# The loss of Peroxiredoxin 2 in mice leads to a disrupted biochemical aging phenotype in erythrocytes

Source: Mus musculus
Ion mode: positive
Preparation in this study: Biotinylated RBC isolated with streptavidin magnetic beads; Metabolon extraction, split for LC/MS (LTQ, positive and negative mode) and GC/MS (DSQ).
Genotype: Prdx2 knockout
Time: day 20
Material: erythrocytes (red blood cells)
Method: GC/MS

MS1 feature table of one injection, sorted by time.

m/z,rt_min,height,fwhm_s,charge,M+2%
81.9,4.72,6.7e4,1,-,-
105.0,4.72,6.7e4,1,-,-
67.9,4.72,6.4e4,2,-,-
96.1,4.73,1.0e5,2,-,-
91.2,4.73,8.8e4,1,-,-
90.0,4.73,7.0e4,2,-,-
268.4,4.73,5.9e4,1,-,-
206.6,4.74,2.6e5,2,-,-
146.0,4.74,1.6e5,2,-,-
191.1,4.74,1.2e5,3,-,-
101.1,4.74,9.0e4,2,-,-
100.0,4.75,2.5e5,2,-,-
190.2,4.75,2.4e5,1,-,-
103.1,4.75,1.4e5,1,-,-
114.0,4.75,1.0e5,3,-,-
66.1,4.75,9.2e4,3,-,-
218.3,4.75,8.6e4,2,-,-
133.1,4.75,1.5e5,3,-,-
267.1,4.75,1.1e5,3,-,-
208.7,4.75,7.0e4,2,-,-
99.1,4.77,6.1e4,2,-,-
96.1,4.77,1.8e5,1,-,-
68.1,4.77,1.6e5,1,-,-
169.2,4.77,1.1e5,1,-,-
102.1,4.77,8.9e4,1,-,-
98.2,4.77,5.8e4,1,-,-
193.1,4.78,9.6e4,1,-,-
187.6,4.78,8.7e4,2,-,-
145.8,4.80,5.7e4,1,-,-
206.6,4.81,1.9e5,2,-,-
206.1,4.81,7.7e4,3,-,-
280.7,4.83,8.6e4,2,-,-
86.1,4.84,1.0e5,2,-,-
282.0,4.84,6.7e4,1,-,-
146.3,4.84,9.7e4,3,-,-
68.0,4.84,6.3e4,2,-,-
57.1,4.85,2.3e5,1,-,-
91.1,4.85,2.2e5,1,1,18
54.1,4.85,2.1e5,1,-,-
79.1,4.85,1.3e5,1,-,-
66.4,4.85,1.2e5,1,-,-
53.1,4.85,8.3e4,1,-,-
96.9,4.85,8.0e4,2,-,-
84.1,4.85,7.7e4,4,-,-
99.2,4.85,6.2e4,1,-,-
61.1,4.85,2.3e5,1,-,-
76.1,4.85,2.1e5,2,-,-
88.7,4.85,1.8e5,1,-,-
107.1,4.85,1.5e5,1,-,-
58.2,4.85,1.3e5,2,-,-
154.3,4.85,1.0e5,1,-,-
97.2,4.85,7.8e4,1,-,-
60.0,4.85,7.6e4,1,-,-
100.2,4.85,6.7e4,2,-,-
85.1,4.85,5.8e4,3,-,-
169.4,4.86,8.5e4,1,-,-
190.3,4.86,6.0e4,2,-,-
168.6,4.86,9.4e4,2,-,-
355.1,4.86,6.3e4,2,-,-
154.0,4.87,2.2e5,2,-,-
267.1,4.87,9.4e4,4,-,-
78.1,4.87,5.8e4,3,-,-
203.2,4.88,2.1e5,1,-,-
71.1,4.88,9.9e4,4,-,-
140.9,4.88,6.0e4,1,-,-
96.0,4.88,6.0e4,3,-,-
56.1,4.88,1.7e5,2,-,-
101.1,4.88,1.4e5,1,-,-
116.2,4.88,1.2e5,1,-,-
87.1,4.88,1.1e5,1,-,-
141.3,4.88,7.9e4,2,-,-
265.1,4.89,5.9e4,2,-,-
176.1,4.91,1.6e5,1,-,-
131.0,4.91,9.5e4,2,-,-
80.6,4.91,8.9e4,2,-,-
132.2,4.91,8.7e4,2,-,-
203.8,4.91,8.2e4,1,-,-
177.0,4.91,6.7e4,1,-,-
61.1,4.91,6.5e4,1,-,-
101.1,4.92,2.1e5,1,-,-
66.1,4.92,2.1e5,1,-,-
204.3,4.92,1.6e5,1,-,-
58.0,4.92,1.0e5,1,-,-
86.1,4.92,9.0e4,2,-,-
205.2,4.92,7.1e4,1,-,-
87.1,4.92,6.2e4,1,-,-
65.9,4.92,1.4e5,2,-,-
145.8,4.92,1.2e5,1,-,-
282.2,4.92,6.8e4,4,-,-
100.0,4.93,1.0e5,3,-,-
68.8,4.94,7.4e4,3,-,-
147.5,4.95,2.2e5,1,-,-
268.1,4.97,8.0e4,1,-,-
96.1,4.97,6.8e4,6,-,-
206.5,4.97,1.5e5,1,-,-
146.2,4.98,1.4e5,1,-,-
209.1,4.98,9.2e4,11,-,-
205.2,4.98,6.3e4,2,-,-
149.1,4.99,8.9e4,2,-,-
99.8,4.99,5.7e4,2,-,-
282.0,4.99,5.8e4,3,-,-
203.3,5.01,8.4e4,3,-,-
71.6,5.01,1.9e5,2,-,-
144.2,5.01,1.9e5,1,-,-
131.1,5.01,1.5e5,1,-,-
56.1,5.01,1.3e5,1,-,-
86.2,5.01,1.2e5,2,-,-
117.4,5.01,9.8e4,1,-,-
84.1,5.01,7.0e4,2,-,-
59.0,5.01,1.3e5,3,-,-
117.1,5.01,7.2e4,2,-,-
63.1,5.01,5.9e4,1,-,-
133.1,5.02,1.3e5,2,-,-
266.3,5.02,1.5e5,2,-,-
265.3,5.02,8.4e4,2,-,-
191.1,5.03,1.3e5,2,-,-
264.8,5.03,9.7e4,2,-,-
119.9,5.03,9.5e4,7,1,-
249.1,5.03,8.7e4,2,-,-
322.9,5.03,8.3e4,2,-,-
251.0,5.03,1.9e5,1,1,16
193.1,5.03,1.4e5,2,1,-
177.3,5.03,8.2e4,2,1,-
144.2,5.04,1.0e5,1,-,-
208.1,5.05,1.6e5,2,-,-
281.2,5.06,1.6e5,5,-,-
132.8,5.06,1.1e5,1,-,-
116.1,5.08,2.7e5,1,-,-
186.3,5.08,2.1e5,1,-,-
159.2,5.08,1.8e5,1,-,-
100.2,5.08,8.0e4,2,-,-
58.1,5.08,7.1e4,1,-,-
155.8,5.08,6.3e4,1,-,-
59.1,5.08,1.2e5,2,-,-
209.1,5.08,7.0e4,2,-,-
206.2,5.09,7.1e4,3,-,-
86.2,5.09,2.6e5,1,-,-
56.1,5.09,7.5e4,2,-,-
282.2,5.09,5.9e4,3,-,-
69.0,5.10,1.6e5,2,-,-
231.1,5.10,1.5e5,1,-,-
216.2,5.10,1.5e5,1,1,13
230.2,5.10,7.4e4,1,-,-
66.2,5.10,7.0e4,3,-,-
163.0,5.10,5.8e4,2,-,-
96.0,5.10,1.1e5,2,-,-
133.1,5.10,1.0e5,2,-,-
131.1,5.10,9.3e4,3,-,-
145.9,5.11,8.5e4,4,-,-
209.0,5.11,9.0e4,2,-,-
70.1,5.11,6.2e4,5,-,-
84.1,5.11,6.1e4,3,-,-
72.1,5.12,2.6e5,5,-,-
267.2,5.12,1.5e5,2,1,17
146.4,5.12,7.7e4,2,-,-
189.3,5.12,6.0e4,2,-,-
209.2,5.13,1.1e5,2,-,-
203.9,5.13,7.4e4,1,-,-
190.3,5.13,6.9e4,2,-,-
206.4,5.13,1.2e5,2,-,-
59.0,5.14,6.0e4,1,-,-
66.1,5.15,6.4e4,3,-,-
189.0,5.15,5.8e4,1,-,-
170.1,5.16,6.3e4,2,-,-
145.2,5.16,6.1e4,1,-,-
208.1,5.17,1.6e5,7,-,-
96.1,5.18,6.3e4,3,-,-
148.6,5.18,6.6e4,3,-,-
70.1,5.20,8.2e4,2,-,-
205.4,5.20,6.3e4,1,-,-
114.8,5.20,5.7e4,1,-,-
71.2,5.21,8.1e4,2,-,-
241.2,5.21,7.4e4,1,-,-
187.9,5.21,6.6e4,3,-,-
242.1,5.21,2.1e5,1,1,-
100.0,5.21,1.6e5,2,-,-
74.1,5.22,2.2e5,4,-,-
75.8,5.22,1.0e5,2,-,-
58.2,5.22,7.5e4,1,-,-
148.1,5.23,1.5e5,2,-,-
191.2,5.24,1.2e5,2,-,-
117.1,5.25,1.0e5,1,-,-
146.1,5.26,7.5e4,4,-,-
206.5,5.27,1.8e5,1,-,-
131.1,5.27,1.0e5,1,-,-
76.5,5.27,9.5e4,1,-,-
151.1,5.27,8.6e4,1,-,-
179.2,5.28,5.7e4,1,-,-
205.5,5.28,6.0e4,2,-,-
96.2,5.29,6.9e4,2,-,-
120.0,5.30,7.8e4,4,-,-
145.2,5.31,7.2e4,2,-,-
69.0,5.31,1.8e5,2,-,-
89.0,5.31,8.7e4,2,-,-
58.3,5.31,6.7e4,2,-,-
188.2,5.31,1.9e5,1,-,-
216.4,5.31,1.5e5,1,-,-
79.0,5.31,1.4e5,1,-,-
133.0,5.31,1.4e5,2,-,-
119.0,5.31,1.0e5,2,-,-
